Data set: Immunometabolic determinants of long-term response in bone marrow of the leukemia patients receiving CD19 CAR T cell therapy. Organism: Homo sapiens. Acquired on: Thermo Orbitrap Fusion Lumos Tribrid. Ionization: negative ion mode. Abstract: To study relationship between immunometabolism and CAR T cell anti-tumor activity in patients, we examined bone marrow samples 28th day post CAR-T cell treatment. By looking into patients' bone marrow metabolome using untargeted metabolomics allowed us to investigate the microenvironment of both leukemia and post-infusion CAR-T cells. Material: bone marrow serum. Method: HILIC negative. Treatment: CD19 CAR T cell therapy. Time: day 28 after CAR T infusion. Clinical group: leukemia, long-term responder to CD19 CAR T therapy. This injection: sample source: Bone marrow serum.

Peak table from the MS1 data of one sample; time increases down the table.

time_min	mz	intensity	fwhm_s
4.32	178.2963	1.3e5	15
4.32	283.0516	1.3e5	15
4.35	308.0737	2.2e5	16
4.35	247.0827	7.2e4	17
4.36	281.0544	3.9e5	19
4.36	250.0139	1.4e5	87
4.36	303.9907	1.1e5	18
4.37	313.1195	1.7e5	56
4.37	228.9934	1.3e5	21
4.37	158.9468	8.4e4	34
4.37	135.0410	7.8e4	12
4.37	411.1044	7.1e4	22
4.38	284.0888	6.6e5	21
4.38	217.0342	2.1e5	19
4.38	630.3653	1.4e5	16
4.39	340.2033	3.2e5	100
4.39	135.0372	2.4e5	19
4.39	261.0251	9.3e4	20
4.40	92.0254	8.2e5	19
4.40	277.0864	3.0e5	31
4.40	140.9863	1.1e5	98
4.41	136.0282	3.5e5	18
4.41	293.0520	1.2e5	16
4.41	127.0512	1.2e5	33
4.41	254.1117	8.4e4	18
4.42	245.0292	5.8e5	17
4.42	372.1051	8.3e4	17
4.44	234.9565	1.7e5	12
4.44	171.0079	7.7e4	13
4.45	136.0345	1.3e6	18
4.45	136.8917	1.6e5	65
4.45	225.0697	7.0e4	20
4.46	253.1082	5.0e5	24
4.46	160.9356	4.4e5	46
4.46	149.0278	3.3e5	33
4.46	223.0473	2.1e5	17
4.46	285.8879	6.9e4	35
4.46	114.9898	6.9e4	128
4.50	116.9314	1.7e5	33
4.52	314.0648	9.3e4	21
4.53	257.0779	4.8e5	20
4.53	207.1390	1.6e5	167
4.53	238.9129	7.7e4	26
4.56	178.2960	8.8e4	10
4.59	284.0832	8.9e4	32
4.60	116.9324	1.6e5	32
4.60	87.0128	1.4e5	34
4.61	315.1273	1.1e5	30
4.61	161.9136	7.8e4	32
4.61	142.9441	6.8e4	87
4.62	171.9864	1.8e5	33
4.62	116.9335	1.3e5	29
4.63	87.0104	9.5e5	33
4.63	87.0119	3.0e5	31
4.64	263.9498	1.3e5	45
4.64	144.9673	1.1e5	31
4.64	356.1716	8.4e4	39
4.64	257.9472	7.4e4	96
4.65	265.0565	8.6e5	38
4.65	611.3768	2.1e5	27
4.65	290.9688	1.3e5	44
4.65	403.1742	9.7e4	28
4.65	607.3459	9.3e4	23
4.65	128.0353	8.9e4	38
4.65	253.9736	8.3e4	24
4.66	255.9681	1.1e6	38
4.66	88.0121	8.9e5	36
4.66	209.0455	3.1e5	20
4.66	212.9806	9.8e4	30
4.66	307.0048	8.6e4	16
4.66	280.0674	8.2e4	45
4.69	584.3476	9.8e4	27
4.69	178.2978	7.9e4	5
4.70	608.3578	3.3e5	22
4.70	232.0285	1.1e5	22
4.70	102.0196	1.0e5	62
4.70	299.0749	6.9e4	42
4.71	225.0437	7.9e4	34
4.72	169.0118	4.4e5	33
4.72	147.9465	1.8e5	54
4.72	264.0725	1.1e5	17
4.72	146.9658	8.4e4	27
4.72	103.9567	8.0e4	53
4.73	630.3422	8.3e4	23
4.73	253.0931	7.2e4	26
4.74	610.3734	6.1e5	27
4.74	583.3449	4.4e5	27
4.74	789.5771	8.6e4	12
4.74	146.9084	7.0e4	37
4.75	760.5703	8.8e4	11
4.75	787.5622	8.7e4	10
4.75	762.5858	8.2e4	10
4.77	161.0356	1.1e5	47
4.78	165.0768	2.8e5	21
4.78	177.0227	2.7e5	31
4.78	606.3424	2.3e5	26
4.78	759.5670	2.0e5	9
4.78	761.5820	1.9e5	11
4.78	201.1132	1.8e5	28
4.78	411.2027	1.5e5	19
4.78	114.9363	1.5e5	118
4.79	149.9447	7.9e4	60
4.80	417.3225	8.0e4	50
4.82	111.0312	1.2e5	53
4.86	733.5513	7.2e4	9
4.88	132.8678	8.6e4	58
4.90	178.2966	1.2e5	5
4.90	173.0819	7.2e4	24
4.92	159.0564	2.1e5	15
4.94	83.0251	1.1e5	48
4.94	156.9909	9.4e4	26
4.94	157.1234	6.8e4	70
4.95	219.0775	1.3e5	49
4.95	558.3303	1.3e5	38
4.95	159.0299	1.1e5	89
4.96	265.0748	2.6e5	124
4.96	585.3529	1.6e5	29
4.96	226.9785	6.8e4	46
4.98	194.9886	9.4e4	43
4.99	498.2900	1.5e5	16
5.00	269.0819	7.9e4	38
5.01	464.3149	1.9e5	10
5.01	178.2969	1.5e5	4
5.02	538.3521	2.3e5	8
5.04	557.3213	3.2e5	35
5.04	179.0382	3.1e5	52
5.06	110.0360	9.9e4	17
5.06	185.0432	9.3e4	13
5.08	95.0251	1.1e6	46
5.08	97.0407	9.0e4	87
5.08	103.0430	8.6e4	9
5.08	389.2911	6.8e4	90
5.09	103.0421	8.8e4	10
5.11	530.3024	2.5e5	34
5.11	120.0203	2.3e5	40
5.11	598.3737	2.0e5	9
5.11	383.2918	8.4e4	6
5.11	554.3665	8.0e4	7
5.12	164.0578	4.2e5	10
5.12	612.2621	8.2e4	36
5.12	554.3975	7.3e4	8
5.12	626.3475	2.8e5	6
5.16	602.3473	7.6e5	6
5.16	341.9661	5.3e5	29
5.16	604.3616	2.1e5	5
5.16	291.0334	1.5e5	44
5.16	436.2837	1.5e5	13
5.16	628.3620	7.1e4	9
5.17	154.0986	2.4e5	34
5.17	528.3099	1.8e5	7
5.17	121.0659	1.7e5	12
5.17	178.2964	1.5e5	4
5.17	407.1692	1.3e5	42
5.18	106.0410	9.7e5	26
5.18	164.0798	6.8e4	65
5.19	506.3253	8.2e5	5
5.19	124.1219	4.7e5	5
5.19	249.1497	7.8e4	13
5.20	121.0295	4.9e5	5
5.20	600.3318	3.1e5	5
5.20	568.3625	2.5e5	5
5.21	504.3100	1.0e6	5
5.21	509.2886	1.2e5	6
5.21	494.3252	8.0e4	4
5.22	107.0444	6.8e4	28
5.23	537.3315	1.4e5	5
5.23	225.1860	1.3e5	4
5.24	121.0295	5.1e5	34
5.24	178.2971	2.3e5	3
5.24	787.5980	2.2e5	3
5.24	566.3830	1.2e5	7
5.24	789.6118	9.0e4	3
5.24	257.2394	8.5e4	112
5.25	311.1403	1.1e6	6
5.26	137.0356	1.2e5	14
5.26	507.2732	6.8e4	6
5.27	759.5669	1.1e6	3
5.27	157.0619	8.5e5	21
5.27	552.3315	4.8e5	7
5.27	687.5451	1.7e5	3
5.27	483.2731	6.9e4	5
5.28	685.5303	1.3e5	5
5.28	747.5674	1.3e5	4
5.29	202.0546	7.5e4	3
5.30	733.5513	3.8e5	4
5.30	411.2028	2.5e5	5
5.30	659.5151	6.9e4	3
5.31	524.2787	7.5e5	7
5.31	197.0680	4.1e5	10
5.31	112.9879	2.7e5	10
5.31	540.3676	2.1e5	5
5.31	731.5360	1.0e5	3
5.31	466.3305	9.1e4	5
5.32	500.2787	4.7e5	8
5.32	526.3156	3.8e5	7
5.32	199.1704	1.3e5	9
5.32	107.0251	6.8e4	37
5.33	465.2861	1.8e5	5
5.33	178.2967	1.4e5	2
5.33	310.1158	7.3e4	6
